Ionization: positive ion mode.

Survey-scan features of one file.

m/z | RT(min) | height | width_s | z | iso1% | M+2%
438.603 | 1.93 | 3.2e3 | 2 | 3 | 75 | -
367.151 | 1.94 | 1.9e4 | 2 | 1 | 16 | -
490.280 | 1.94 | 1.0e4 | 2 | 2 | 51 | -
244.165 | 1.94 | 7.5e3 | 2 | - | - | -
440.091 | 1.94 | 5.7e3 | 2 | 2 | 39 | -
357.250 | 1.94 | 5.4e3 | 2 | - | - | -
207.641 | 1.94 | 3.1e3 | 3 | - | - | -
329.456 | 1.94 | 2.9e3 | 2 | - | - | -
468.070 | 1.94 | 2.9e3 | 3 | - | - | -
472.281 | 1.94 | 1.7e4 | 2 | - | - | -
285.169 | 1.94 | 5.0e3 | 2 | 2 | 50 | -
309.189 | 1.94 | 3.9e3 | 2 | - | - | -
231.907 | 1.94 | 3.3e3 | 3 | - | - | -
459.063 | 1.94 | 3.3e3 | 3 | - | - | -
421.755 | 1.94 | 3.2e3 | 2 | 2 | 39 | -
258.130 | 1.94 | 2.7e3 | 3 | - | - | -
483.271 | 1.95 | 1.9e4 | 2 | 2 | 53 | -
236.073 | 1.95 | 6.6e3 | 24 | - | - | -
308.688 | 1.95 | 5.9e3 | 2 | - | - | -
494.263 | 1.95 | 4.7e3 | 2 | 2 | 56 | -
491.264 | 1.95 | 4.2e3 | 2 | - | - | -
440.965 | 1.95 | 3.5e3 | 2 | 2 | 43 | -
441.215 | 1.95 | 3.1e3 | 2 | - | - | -
587.618 | 1.95 | 3.1e3 | 2 | 3 | 94 | -
304.161 | 1.95 | 3.0e3 | 2 | - | - | -
459.601 | 1.96 | 3.7e3 | 1 | - | - | -
240.102 | 1.96 | 1.1e4 | 2 | 1 | 16 | -
364.707 | 1.96 | 4.1e3 | 2 | - | - | -
216.197 | 1.96 | 3.6e3 | 2 | - | - | -
262.083 | 1.96 | 3.3e3 | 2 | - | - | -
386.688 | 1.96 | 3.1e3 | 2 | 2 | 71 | -
250.093 | 1.97 | 2.0e4 | 2 | - | - | -
342.166 | 1.97 | 8.5e3 | 2 | 1 | 21 | -
398.178 | 1.97 | 4.2e3 | 1 | - | - | -
751.381 | 1.97 | 2.8e3 | 1 | - | - | -
263.596 | 1.97 | 1.2e4 | 2 | 2 | 24 | -
295.163 | 1.97 | 5.8e3 | 2 | - | - | -
347.215 | 1.97 | 3.2e3 | 2 | - | - | -
335.515 | 1.97 | 2.8e3 | 2 | 3 | 43 | -
574.129 | 1.98 | 9.6e3 | 2 | 1 | 17 | -
305.086 | 1.98 | 7.5e3 | 2 | - | - | -
346.962 | 1.98 | 4.3e3 | 2 | 2 | 37 | -
306.542 | 1.98 | 3.9e3 | 2 | - | - | -
328.696 | 1.98 | 1.1e4 | 2 | 2 | 36 | -
236.989 | 1.98 | 2.7e3 | 2 | - | - | -
408.222 | 1.99 | 1.5e4 | 2 | 2 | 41 | -
509.218 | 1.99 | 1.5e4 | 2 | 2 | 46 | -
430.202 | 1.99 | 6.1e3 | 2 | - | - | -
350.703 | 1.99 | 5.3e3 | 2 | 2 | 46 | -
239.969 | 1.99 | 5.2e3 | 3 | - | - | -
498.228 | 1.99 | 5.2e3 | 2 | 1 | 15 | -
427.193 | 1.99 | 4.9e3 | 1 | 2 | 41 | -
465.703 | 1.99 | 4.3e3 | 2 | 2 | 42 | -
534.216 | 1.99 | 4.0e3 | 2 | 2 | 46 | -
523.224 | 1.99 | 4.0e3 | 2 | 2 | 61 | -
419.212 | 1.99 | 4.0e3 | 2 | 2 | 43 | -
285.134 | 1.99 | 3.8e3 | 1 | 3 | 34 | -
443.723 | 1.99 | 2.9e3 | 2 | 2 | 48 | -
509.222 | 1.99 | 1.5e4 | 2 | 2 | 45 | -
487.238 | 1.99 | 9.6e3 | 2 | 2 | 47 | -
520.211 | 1.99 | 4.4e3 | 2 | 2 | 45 | -
506.212 | 1.99 | 3.8e3 | 2 | 2 | 46 | -
546.803 | 2.01 | 8.5e3 | 2 | 2 | 53 | -
612.754 | 2.01 | 5.2e3 | 2 | 2 | 58 | -
586.319 | 2.01 | 4.1e3 | 2 | - | - | -
602.268 | 2.01 | 3.3e3 | 2 | - | - | -
426.191 | 2.02 | 1.4e4 | 1 | - | - | -
198.941 | 2.02 | 1.3e4 | 1 | - | - | -
188.919 | 2.02 | 9.2e3 | 1 | - | - | -
280.099 | 2.02 | 7.7e3 | 1 | - | - | -
88.024 | 2.02 | 6.9e3 | 4 | - | - | -
77.040 | 2.02 | 5.8e3 | 2 | - | - | -
100.112 | 2.02 | 5.1e3 | 1 | - | - | -
400.232 | 2.02 | 2.9e3 | 2 | - | - | -
185.022 | 2.02 | 1.3e4 | 66 | - | - | -
381.701 | 2.02 | 1.1e4 | 2 | - | - | -
279.092 | 2.02 | 5.7e3 | 5 | - | - | -
239.966 | 2.02 | 5.3e3 | 3 | - | - | -
218.974 | 2.02 | 2.7e3 | 11 | - | - | -
357.709 | 2.03 | 3.3e3 | 2 | 2 | 43 | -
394.219 | 2.04 | 5.4e3 | 2 | 2 | 38 | -
370.730 | 2.04 | 4.7e3 | 2 | - | - | -
430.227 | 2.04 | 4.3e3 | 2 | 1 | 22 | -
630.343 | 2.04 | 3.7e3 | 2 | - | - | -
334.650 | 2.04 | 3.6e3 | 2 | - | - | -
446.196 | 2.04 | 3.0e3 | 2 | 2 | 56 | -
315.677 | 2.04 | 1.7e4 | 2 | 2 | 34 | -
329.674 | 2.04 | 4.4e3 | 2 | 2 | 38 | -
326.144 | 2.04 | 3.7e3 | 2 | - | - | -
407.688 | 2.05 | 8.3e3 | 2 | 2 | 44 | -
337.199 | 2.05 | 5.5e3 | 3 | 2 | 38 | -
426.660 | 2.05 | 3.7e3 | 2 | - | - | -
337.195 | 2.05 | 5.5e3 | 3 | 2 | 37 | -
258.133 | 2.05 | 3.1e3 | 3 | - | - | -
472.241 | 2.06 | 1.6e4 | 2 | 1 | 21 | -
438.739 | 2.06 | 5.1e3 | 3 | 2 | 46 | -
255.598 | 2.06 | 3.0e3 | 2 | - | - | -
195.962 | 2.06 | 2.8e3 | 36 | - | - | -
276.181 | 2.07 | 4.4e3 | 2 | - | - | -
271.920 | 2.07 | 2.8e3 | 3 | - | - | -
